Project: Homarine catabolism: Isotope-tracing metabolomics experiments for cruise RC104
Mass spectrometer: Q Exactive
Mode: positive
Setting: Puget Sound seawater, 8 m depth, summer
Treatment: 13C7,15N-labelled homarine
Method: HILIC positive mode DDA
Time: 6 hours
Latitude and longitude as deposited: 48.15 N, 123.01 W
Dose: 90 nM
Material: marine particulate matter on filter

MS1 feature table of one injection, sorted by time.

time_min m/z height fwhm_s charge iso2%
10.99 159.076 1.7e6 17 1 -
10.99 196.007 5.6e5 79 1 -
10.99 183.983 9.9e4 76 - -
10.99 192.123 9.5e4 17 1 -
10.99 101.108 6.2e4 31 - -
11.01 164.092 9.5e4 24 1 -
11.01 90.092 9.3e4 5 - -
11.03 172.991 1.1e5 70 - -
11.05 190.107 9.8e4 36 1 -
11.08 111.092 1.6e6 86 - -
11.08 247.058 7.7e4 33 - -
11.10 252.144 1.5e6 18 1 1
11.10 156.032 1.5e5 52 - -
11.12 164.960 1.0e5 80 - -
11.12 168.096 5.7e4 34 - -
11.17 169.093 3.6e5 34 - -
11.17 168.090 8.8e4 32 - -
11.19 112.095 1.1e5 80 - -
11.19 176.092 6.1e4 32 - -
11.21 194.010 7.4e5 80 1 -
11.21 198.010 4.3e5 58 1 -
11.21 114.559 1.3e5 214 - -
11.21 205.986 9.9e4 72 - -
11.26 181.108 8.3e4 29 - -
11.28 179.074 1.2e6 17 1 5
11.28 90.092 9.4e5 32 1 -
11.28 152.983 2.8e5 86 1 73
11.28 161.092 7.9e4 23 - -
11.28 117.055 7.7e4 17 - -
11.28 211.984 6.4e4 70 - -
11.28 145.134 5.9e4 12 - -
11.31 209.987 1.0e5 65 - -
11.33 245.113 1.3e6 18 1 1
11.33 158.981 9.7e4 55 - -
11.35 200.008 1.4e5 58 - -
11.37 156.984 2.9e5 57 - -
11.37 82.014 1.1e5 27 - -
11.37 168.961 6.3e4 55 - -
11.37 115.958 6.2e4 53 - -
11.39 104.107 5.6e5 12 1 -
11.41 184.030 5.4e5 51 1 -
11.41 135.047 1.4e5 5 - -
11.43 94.546 1.7e5 478 - -
11.43 289.929 1.1e5 36 1 61
11.43 287.932 7.0e4 25 1 -
11.43 142.007 6.0e4 35 - -
11.45 258.110 8.7e5 17 1 -
11.45 159.017 1.7e5 55 1 38
11.45 183.034 1.5e5 58 1 31
11.47 182.033 1.2e6 61 1 1
11.47 132.077 9.8e5 16 1 -
11.47 141.006 4.5e5 30 1 36
11.50 159.076 8.0e5 15 1 -
11.50 198.997 1.0e5 10 - -
11.52 200.994 6.3e4 8 1 20
11.55 90.055 5.8e5 17 1 -
11.55 194.077 7.1e4 16 - -
11.55 148.043 6.8e4 15 - -
11.57 164.067 6.4e6 184 1 15
11.57 124.038 7.1e4 184 - -
11.57 165.064 6.1e4 14 - -
11.59 95.044 1.8e5 347 - -
11.59 225.021 1.5e5 175 1 31
11.59 199.041 1.1e5 177 - -
11.62 123.040 1.0e7 185 1 15
11.62 124.041 1.3e6 184 1 5
11.62 181.031 8.1e5 175 - -
11.62 126.022 5.1e5 16 1 5
11.62 182.033 2.3e5 17 - -
11.62 314.998 6.6e4 174 - -
11.64 165.070 3.9e5 184 1 14
11.64 82.014 3.1e5 184 1 -
11.64 313.000 2.2e5 177 - -
11.64 183.028 2.1e5 177 - -
11.64 209.048 1.1e5 21 1 7
11.64 141.006 1.1e5 35 - -
11.64 130.047 1.0e5 14 - -
11.64 269.010 7.7e4 177 1 27
11.64 230.044 6.6e4 13 1 -
11.64 241.019 6.3e4 175 - -
11.64 240.022 6.3e4 51 - -
11.68 166.071 6.5e4 177 - -
11.71 94.046 1.3e6 916 - -
11.71 318.112 7.4e4 180 - -
11.76 120.066 2.6e5 18 - -
11.76 333.129 1.6e5 20 1 -
11.76 239.021 1.5e5 175 - -
11.78 147.076 2.3e6 20 1 1
11.78 130.050 1.5e6 20 - -
11.78 84.045 2.9e5 20 1 -
11.80 148.073 7.5e4 19 1 -
11.80 152.093 6.6e4 20 - -
11.83 153.090 1.2e5 20 - -
11.85 131.053 8.3e4 20 1 -
11.90 132.102 6.9e4 18 - -
11.90 165.064 5.9e4 85 - -
12.01 360.150 8.7e4 20 1 -
12.06 90.055 1.4e5 16 - -
12.11 166.046 6.3e5 54 1 -
12.11 102.034 9.1e4 86 - -
12.13 104.071 4.5e5 28 1 -
12.16 86.061 7.5e4 27 - -
12.16 133.061 6.8e4 24 - -
12.28 166.046 5.9e5 68 - -
12.28 180.062 7.1e4 21 - -
12.30 106.050 2.4e5 20 1 -
12.32 76.040 1.1e5 18 - -
12.32 136.064 6.0e4 22 - -
12.32 132.066 5.8e4 21 - -
12.35 148.060 1.2e6 22 1 2
12.35 130.050 2.8e5 22 - -
12.35 154.074 2.6e5 22 - -
12.35 153.077 1.9e5 22 - -
12.35 84.045 1.5e5 22 1 -
12.37 149.057 1.1e5 22 1 9
12.39 118.086 1.1e5 6 - -
12.39 135.047 9.6e4 6 - -
12.58 176.103 1.5e5 17 1 -
12.60 159.076 8.7e4 17 - -
13.01 197.008 2.6e5 178 - -
13.05 122.006 1.8e5 102 - -
13.31 275.171 1.1e5 17 1 -
13.33 303.177 1.8e5 18 1 -
13.45 261.156 1.0e5 17 1 -
13.61 231.983 8.0e4 175 - -
13.68 280.116 8.8e4 18 2 -
13.73 139.018 1.7e6 188 1 -
13.85 237.987 8.8e4 174 - -
13.97 166.046 5.8e5 74 - -
14.08 122.006 1.8e5 75 - -
14.18 259.147 1.7e5 184 - -
14.25 155.982 1.3e5 177 - -
14.40 116.002 6.7e4 183 - -
14.42 339.264 8.3e4 184 - -
14.44 224.979 1.0e5 7 - -
14.49 215.081 7.9e4 4 - -
14.56 204.995 1.3e5 8 - -
14.63 223.005 6.2e4 36 - -
14.65 236.985 8.3e4 35 - -
14.67 60.064 1.2e5 47 - -
14.70 350.932 3.5e5 25 1 21
14.70 245.027 8.0e4 38 - -
14.70 122.547 6.7e4 195 - -
14.70 249.021 6.3e4 17 - -
14.70 161.059 5.8e4 19 - -
14.72 133.028 8.6e6 19 1 5
14.72 248.021 5.1e6 19 1 9
14.72 363.015 1.4e6 15 - -
14.72 593.003 1.1e6 15 1 19
14.72 230.995 1.1e6 18 - -
14.72 478.009 9.2e5 15 1 17
14.72 707.997 6.5e5 15 1 23
14.72 317.991 4.6e5 27 1 2
14.72 695.913 3.2e5 19 1 41
14.72 292.942 3.0e5 28 - -
14.72 822.991 2.1e5 15 1 30
14.72 365.011 1.9e5 14 - -
14.72 481.903 1.7e5 21 1 20
14.72 204.995 1.6e5 13 - -
14.72 333.968 1.4e5 24 1 12
14.72 232.991 8.9e4 18 - -
14.72 575.977 8.1e4 15 - -
14.72 111.039 7.5e4 41 - -
14.72 711.891 6.6e4 18 - -
14.74 465.926 1.0e6 22 1 28
14.74 276.964 9.4e5 29 1 15
14.74 391.958 8.1e5 24 1 24
14.74 580.919 4.2e5 19 1 34
14.74 366.909 2.0e5 24 - -
14.74 144.982 1.6e5 436 1 45
14.74 252.977 1.4e5 24 - -
14.74 810.907 1.4e5 19 1 45
14.74 596.897 1.0e5 18 - -
14.74 82.014 9.8e4 12 - -
14.74 407.936 7.5e4 22 - -
14.74 134.025 7.3e4 19 - -
14.74 134.027 6.8e4 21 - -
14.74 460.982 6.2e4 14 - -
14.76 244.024 2.1e6 36 1 12
14.76 260.001 4.8e5 38 1 -
14.76 221.008 4.5e5 36 1 2
14.76 218.975 3.0e5 36 1 -
14.76 294.975 1.6e5 22 - -
14.76 137.983 1.5e5 29 - -
14.76 368.942 1.0e5 24 1 26
14.76 293.991 6.2e4 25 - -
14.78 202.997 1.3e6 39 1 -
14.78 203.998 1.5e5 35 - -
14.78 319.988 8.0e4 25 - -
14.78 262.034 5.8e4 29 - -
14.86 204.995 1.5e5 8 - -
14.93 141.000 9.6e4 331 - -
15.05 215.081 8.1e4 8 - -
15.14 204.995 5.9e4 10 - -
15.17 166.046 6.1e5 102 - -
15.33 183.028 6.4e4 17 - -
15.38 224.979 9.7e4 93 - -
15.68 143.040 1.5e5 37 - -
15.97 199.041 6.3e4 61 - -
15.99 96.081 1.2e5 318 - -
